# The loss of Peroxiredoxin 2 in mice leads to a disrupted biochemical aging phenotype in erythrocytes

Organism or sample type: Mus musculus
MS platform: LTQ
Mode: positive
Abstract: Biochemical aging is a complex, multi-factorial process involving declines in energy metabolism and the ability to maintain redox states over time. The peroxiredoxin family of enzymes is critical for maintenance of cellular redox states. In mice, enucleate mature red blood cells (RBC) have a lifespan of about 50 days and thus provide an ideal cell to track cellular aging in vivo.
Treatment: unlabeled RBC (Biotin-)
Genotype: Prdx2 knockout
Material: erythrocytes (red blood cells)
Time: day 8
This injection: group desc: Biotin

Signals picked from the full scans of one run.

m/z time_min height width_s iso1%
364.8 2.93 4.0e4 2 14
347.1 2.93 2.4e4 2 -
144.1 2.93 1.2e4 11 -
348.2 2.93 1.1e4 2 -
415.3 2.93 1.1e4 4 -
656.6 2.93 1.5e4 4 -
387.6 2.93 7.8e3 8 -
410.2 2.94 1.1e4 12 -
487.2 2.95 2.9e4 3 -
374.8 2.95 2.3e4 2 34
162.1 2.95 1.8e4 25 -
377.1 2.95 1.7e4 4 -
305.5 2.95 1.4e4 2 -
378.0 2.95 1.3e4 2 -
360.1 2.95 1.0e4 3 -
596.9 2.95 9.1e3 2 14
416.1 2.95 6.8e3 6 -
588.1 2.95 6.7e3 3 60
637.7 2.95 3.9e4 2 53
639.8 2.95 3.9e4 2 30
266.1 2.95 3.0e4 2 -
376.7 2.95 1.4e4 2 -
432.0 2.95 1.3e4 3 -
306.9 2.95 1.3e4 2 -
372.3 2.95 1.2e4 2 -
359.3 2.95 1.1e4 3 -
275.2 2.95 1.1e4 2 -
355.2 2.95 1.1e4 3 -
423.5 2.95 1.0e4 3 -
426.0 2.95 9.0e3 7 -
524.9 2.95 7.8e3 3 -
352.1 2.95 7.8e3 4 -
523.7 2.95 7.3e3 2 -
590.9 2.95 7.0e3 2 -
363.3 2.95 6.8e3 3 -
303.9 2.96 2.2e4 3 -
268.0 2.96 1.9e4 3 -
345.9 2.96 1.4e4 4 -
636.9 2.96 1.2e4 3 -
277.1 2.96 1.1e4 3 -
379.4 2.96 1.1e4 3 -
373.1 2.96 9.7e3 2 -
318.1 2.96 8.6e3 3 -
354.2 2.97 1.4e4 7 -
276.1 2.97 9.1e3 4 -
428.1 2.97 6.8e3 3 -
410.6 2.97 1.5e4 3 -
214.1 2.98 4.6e4 2 -
209.1 2.98 2.5e4 14 -
216.2 2.98 2.0e4 3 -
160.2 2.98 1.9e4 47 -
311.1 2.98 9.0e3 4 -
213.0 2.99 2.3e4 3 -
219.1 2.99 2.2e4 3 -
232.1 2.99 2.0e4 3 -
409.7 2.99 9.9e3 4 -
437.3 2.99 8.6e3 2 -
408.6 2.99 8.2e3 5 -
142.1 3.00 4.4e4 2 -
206.1 3.00 2.5e4 12 -
369.3 3.00 9.1e3 15 -
294.1 3.00 6.6e3 7 -
233.2 3.00 1.7e4 22 -
326.3 3.00 7.9e3 5 -
451.2 3.00 7.6e3 3 -
280.1 3.01 2.2e4 3 -
321.2 3.01 9.3e3 3 -
460.2 3.02 9.6e3 1 45
320.1 3.02 7.6e3 4 -
531.2 3.02 7.2e3 2 29
113.2 3.03 9.8e3 19 -
122.2 3.03 9.3e3 12 -
425.4 3.03 6.9e3 3 -
360.2 3.03 9.4e3 2 39
138.2 3.04 1.4e4 12 -
412.2 3.04 1.3e4 6 -
145.1 3.06 1.5e4 15 -
394.4 3.06 4.9e4 8 -
329.9 3.07 2.5e4 24 -
282.2 3.07 7.5e3 7 -
417.3 3.08 2.3e4 12 -
411.7 3.08 2.1e4 11 -
563.1 3.09 1.7e4 3 32
321.2 3.10 1.5e4 2 -
416.2 3.10 1.4e4 3 -
561.1 3.11 4.0e4 3 27
410.5 3.11 1.5e4 3 -
399.2 3.11 9.1e3 2 -
303.1 3.11 9.1e3 2 -
207.1 3.11 3.3e4 4 -
101.2 3.11 1.1e4 12 -
253.1 3.11 6.9e3 13 -
477.3 3.12 1.6e4 2 16
242.1 3.12 1.1e4 5 -
409.2 3.12 1.0e4 8 -
221.1 3.13 9.7e3 9 -
322.2 3.13 7.7e3 11 -
128.2 3.14 1.0e4 13 -
495.3 3.14 8.6e3 2 28
210.0 3.14 3.5e4 35 -
191.1 3.14 1.5e4 14 -
410.2 3.14 1.4e4 9 -
296.0 3.14 7.7e3 9 -
411.2 3.15 2.3e4 25 -
462.0 3.16 1.4e4 2 23
346.1 3.16 1.3e4 3 21
310.1 3.16 7.1e3 6 -
563.2 3.17 1.7e4 2 41
351.0 3.17 1.1e4 2 -
316.2 3.17 1.1e4 12 -
627.5 3.17 9.4e3 4 -
628.5 3.17 6.9e3 3 -
348.1 3.18 4.9e4 2 10
277.0 3.18 4.2e4 2 -
561.1 3.18 4.0e4 2 -
255.1 3.18 3.9e4 2 -
325.3 3.18 3.6e4 8 26
470.6 3.18 2.9e4 2 36
317.1 3.18 2.0e4 2 -
319.2 3.18 1.6e4 3 -
281.2 3.18 1.6e4 3 -
290.0 3.18 1.5e4 2 -
327.1 3.18 1.4e4 3 -
332.6 3.18 1.1e4 2 -
345.8 3.18 1.0e4 3 27
359.2 3.18 9.2e3 2 -
368.8 3.18 9.0e3 4 -
448.1 3.18 3.2e4 2 -
304.1 3.18 3.1e4 2 -
248.2 3.18 1.6e4 4 -
338.1 3.18 7.4e3 2 -
329.3 3.19 1.8e4 11 -
262.1 3.19 1.5e4 4 -
470.2 3.19 1.3e4 3 -
344.8 3.19 8.7e3 4 -
632.8 3.19 8.5e3 4 -
393.2 3.19 7.1e3 3 -
336.3 3.20 8.2e3 6 -
121.1 3.20 2.2e4 20 -
275.2 3.20 1.4e4 5 -
413.2 3.20 8.7e3 2 -
139.1 3.21 2.0e4 48 -
320.1 3.21 1.0e4 2 -
288.1 3.21 1.0e4 47 -
172.2 3.22 4.3e4 5 -
409.7 3.22 1.2e4 7 -
390.5 3.22 8.7e3 3 -
408.5 3.22 7.4e3 3 -
520.2 3.22 4.9e4 2 31
410.8 3.22 2.1e4 6 -
226.1 3.22 2.0e4 4 -
189.1 3.23 2.0e4 7 -
155.1 3.23 1.9e4 48 -
460.2 3.23 1.0e4 2 -
534.2 3.24 4.6e4 2 24
441.4 3.24 2.5e4 3 -
243.1 3.24 1.1e4 6 -
462.0 3.24 9.7e3 5 -
539.3 3.24 7.3e3 2 -
267.1 3.25 1.1e4 2 -
464.2 3.25 9.2e3 3 -
156.2 3.25 8.4e3 7 -
676.3 3.25 1.1e4 2 -
361.2 3.26 3.3e4 2 20
296.1 3.26 1.6e4 3 -
349.2 3.26 1.5e4 2 33
383.3 3.26 1.4e4 5 -
517.2 3.27 8.9e3 3 -
332.0 3.28 7.2e3 3 -
393.5 3.28 9.1e3 4 -
133.1 3.29 1.8e4 22 -
266.1 3.29 8.0e3 10 -
411.9 3.30 2.1e4 8 31
104.2 3.30 1.9e4 48 -
191.1 3.30 1.9e4 21 -
410.1 3.30 1.3e4 11 -
295.1 3.30 9.2e3 8 -
306.1 3.30 8.9e3 5 -
411.1 3.31 2.2e4 9 -
304.0 3.31 1.2e4 10 -
413.1 3.31 9.8e3 6 -
322.3 3.32 8.4e3 17 -
309.2 3.32 7.2e3 15 -
129.1 3.33 4.3e4 22 -
148.3 3.33 2.9e4 22 -
564.3 3.33 4.2e4 2 26
408.9 3.33 1.2e4 6 -
101.2 3.33 1.1e4 19 -
569.3 3.33 7.0e3 3 -
578.3 3.34 3.1e4 2 26
504.2 3.34 1.3e4 2 -
583.5 3.34 7.7e3 2 38
111.2 3.34 6.8e3 2 -
494.1 3.36 6.8e3 5 -
208.1 3.37 3.0e4 4 -
810.9 3.38 8.3e3 5 -
407.2 3.38 7.6e3 15 -
278.3 3.39 2.6e4 9 -
211.1 3.40 2.1e4 17 -
354.2 3.41 4.5e4 2 28
163.1 3.41 3.4e4 22 -
411.3 3.41 3.0e4 10 -
336.9 3.41 2.2e4 2 -
138.2 3.41 1.5e4 22 -
341.1 3.41 1.0e4 3 -
402.4 3.41 9.2e3 4 -
345.2 3.41 8.8e3 6 -
359.3 3.41 6.9e3 2 -
445.1 3.41 8.9e3 3 33
608.3 3.42 3.7e4 2 39
192.1 3.42 3.2e4 3 -
233.3 3.42 2.9e4 15 -
119.1 3.42 1.5e4 23 -
388.3 3.42 8.6e3 4 -
400.2 3.42 7.7e3 3 -
229.1 3.43 1.6e4 23 -
412.6 3.43 1.0e4 10 -
175.0 3.43 3.1e4 22 -
146.1 3.43 2.6e4 3 -
622.3 3.43 2.5e4 2 22
193.2 3.43 1.6e4 21 -
367.2 3.43 7.5e3 2 -
383.4 3.44 1.1e4 11 -
409.2 3.44 1.1e4 9 -
411.7 3.45 2.8e4 4 -
385.3 3.46 1.0e4 14 -
176.1 3.46 3.5e4 8 -
158.2 3.46 1.6e4 21 -
272.1 3.46 1.4e4 3 -
230.1 3.46 1.2e4 35 -
407.1 3.46 8.0e3 4 -
128.2 3.47 1.5e4 7 -
159.1 3.48 2.3e4 23 -
259.2 3.49 9.1e3 19 -
225.1 3.49 1.3e4 22 -
464.1 3.50 3.5e4 3 26
177.0 3.50 2.8e4 21 -
470.0 3.50 9.4e3 2 -
142.2 3.50 7.6e3 20 -
453.4 3.50 7.6e3 3 -
322.3 3.50 7.0e3 3 -
335.3 3.51 2.7e4 2 -
652.3 3.51 2.6e4 2 34
141.2 3.51 1.9e4 6 -
264.1 3.51 7.5e3 22 -
178.1 3.52 2.4e4 101 -
342.2 3.52 1.5e4 2 -
666.3 3.52 1.2e4 2 48
390.3 3.52 1.1e4 3 -
254.1 3.52 9.6e3 20 -
370.2 3.52 8.2e3 3 -
410.7 3.53 1.8e4 3 -
389.3 3.53 1.1e4 2 -
311.0 3.54 2.6e4 8 -
298.0 3.54 2.1e4 2 -
291.1 3.54 1.4e4 5 -
309.1 3.54 1.1e4 3 -
334.2 3.54 9.6e3 4 -
294.1 3.54 9.1e3 7 -
617.1 3.54 8.8e3 4 -
388.6 3.54 8.7e3 3 -
310.1 3.54 8.1e3 6 -
592.4 3.54 8.0e3 1 -
450.0 3.54 2.8e4 4 -
241.0 3.54 2.6e4 3 -
297.2 3.54 2.3e4 3 -
608.3 3.54 1.8e4 3 -
293.1 3.54 1.4e4 2 -
331.0 3.54 1.2e4 2 -
476.2 3.54 8.6e3 4 -
810.9 3.54 7.4e3 13 -
219.1 3.55 5.8e4 3 -
426.1 3.55 5.6e4 2 -
596.9 3.55 5.3e4 2 44
427.2 3.55 5.0e4 3 43
450.6 3.55 4.7e4 2 27
424.1 3.55 4.6e4 3 -
595.0 3.55 4.5e4 3 -
379.8 3.55 4.3e4 1 -
220.1 3.55 2.8e4 3 -
606.8 3.55 2.0e4 2 -
292.2 3.55 1.6e4 2 -
414.4 3.55 1.6e4 2 -
338.0 3.55 1.6e4 4 -
563.2 3.55 1.5e4 2 -
306.9 3.55 1.3e4 4 -
142.2 3.55 1.1e4 15 -
320.1 3.55 1.1e4 5 -
583.1 3.55 1.1e4 2 -
627.0 3.55 9.6e3 3 -
355.6 3.55 9.4e3 2 -
421.2 3.55 9.1e3 4 -
610.1 3.55 8.5e3 2 -
240.0 3.56 6.2e4 3 -
378.8 3.56 5.9e4 2 -
425.2 3.56 5.4e4 2 -
415.1 3.56 4.7e4 2 -
376.6 3.56 4.4e4 3 -
416.2 3.56 4.1e4 2 -
316.1 3.56 3.8e4 2 26
227.1 3.56 3.0e4 3 -
314.1 3.56 2.8e4 3 -
228.0 3.56 2.5e4 2 -
399.2 3.56 2.0e4 2 -
420.2 3.56 1.8e4 4 -
610.9 3.56 1.7e4 3 -
431.3 3.56 1.7e4 4 -
603.9 3.56 1.6e4 4 -
562.0 3.56 1.4e4 2 -
613.0 3.56 1.4e4 3 -
366.4 3.56 1.1e4 2 -
460.8 3.56 1.1e4 2 -
471.7 3.56 9.8e3 3 -
460.0 3.56 9.6e3 2 -
466.9 3.56 7.8e3 4 -
233.1 3.56 3.6e4 2 -
578.0 3.56 3.0e4 2 -
414.0 3.56 2.5e4 2 -
444.0 3.56 2.2e4 4 -
381.2 3.56 1.8e4 4 -
337.1 3.56 1.7e4 3 -
611.8 3.56 1.5e4 4 -
565.1 3.56 9.0e3 3 -
468.1 3.56 7.4e3 3 -
464.0 3.57 5.6e4 3 32
593.9 3.57 4.0e4 3 -
430.5 3.57 3.0e4 3 -
419.1 3.57 2.9e4 4 -
289.0 3.57 2.4e4 3 -
422.1 3.57 2.0e4 2 -
615.0 3.57 1.6e4 2 -
602.9 3.57 1.2e4 4 -
405.0 3.57 8.2e3 3 -
371.1 3.57 7.1e3 3 -
313.0 3.58 2.3e4 17 -
311.8 3.58 2.1e4 3 -
127.2 3.58 1.9e4 39 -
296.3 3.58 1.8e4 6 -
281.1 3.58 1.7e4 3 -
119.1 3.58 1.5e4 38 -
134.2 3.58 4.4e4 5 -
357.2 3.58 2.3e4 2 34
696.3 3.58 2.1e4 2 22
265.1 3.58 1.5e4 5 -
340.3 3.58 1.3e4 3 -
275.1 3.58 8.6e3 10 -
349.0 3.58 6.9e3 2 -
364.2 3.59 1.6e4 2 36
332.0 3.59 1.0e4 5 -
282.1 3.59 9.6e3 6 -
140.2 3.59 8.5e3 22 -
409.6 3.60 1.0e4 3 -
441.2 3.60 8.4e3 4 -
404.1 3.60 8.3e3 3 -
348.1 3.60 7.3e3 5 -
262.1 3.60 1.3e4 5 -
327.1 3.61 2.9e4 2 -
305.1 3.61 1.4e4 2 -
478.1 3.61 1.0e4 3 -
329.2 3.62 2.1e4 11 -
141.2 3.62 1.7e4 29 -
343.2 3.62 1.4e4 3 -
409.3 3.63 9.5e3 5 -
344.1 3.63 9.3e3 3 -
453.8 3.63 8.4e3 5 -
518.3 3.63 7.5e3 3 -
520.0 3.63 7.3e3 5 -
345.3 3.63 7.2e3 4 -
333.9 3.63 6.6e3 5 -
162.1 3.63 1.6e4 36 -
309.3 3.63 1.1e4 3 -
189.2 3.64 3.4e4 6 -
407.4 3.64 1.5e4 18 -
259.2 3.64 1.1e4 5 -
377.4 3.64 6.7e3 1 -
375.3 3.64 6.6e3 3 -
379.2 3.65 2.7e4 2 22
740.4 3.65 1.3e4 2 39
464.0 3.65 4.9e4 2 38
411.7 3.65 2.5e4 13 -
386.4 3.65 1.7e4 3 -
463.4 3.65 1.6e4 3 -
274.1 3.65 9.6e3 19 -
378.1 3.65 7.6e3 3 -
387.3 3.66 9.7e3 3 -
388.5 3.66 9.3e3 2 -
145.1 3.67 2.2e4 8 -
307.1 3.67 1.2e4 6 -
486.2 3.67 6.6e3 3 -
170.1 3.68 2.3e4 75 -
478.1 3.68 1.0e4 2 -
608.2 3.68 7.3e3 2 -
334.1 3.68 6.5e3 6 -
286.1 3.69 1.3e4 12 -
318.1 3.69 8.7e3 13 -
360.1 3.70 2.1e4 2 -
413.3 3.70 1.1e4 9 -
365.3 3.70 8.3e3 3 -
410.7 3.70 1.9e4 5 -
319.0 3.71 1.9e4 2 -
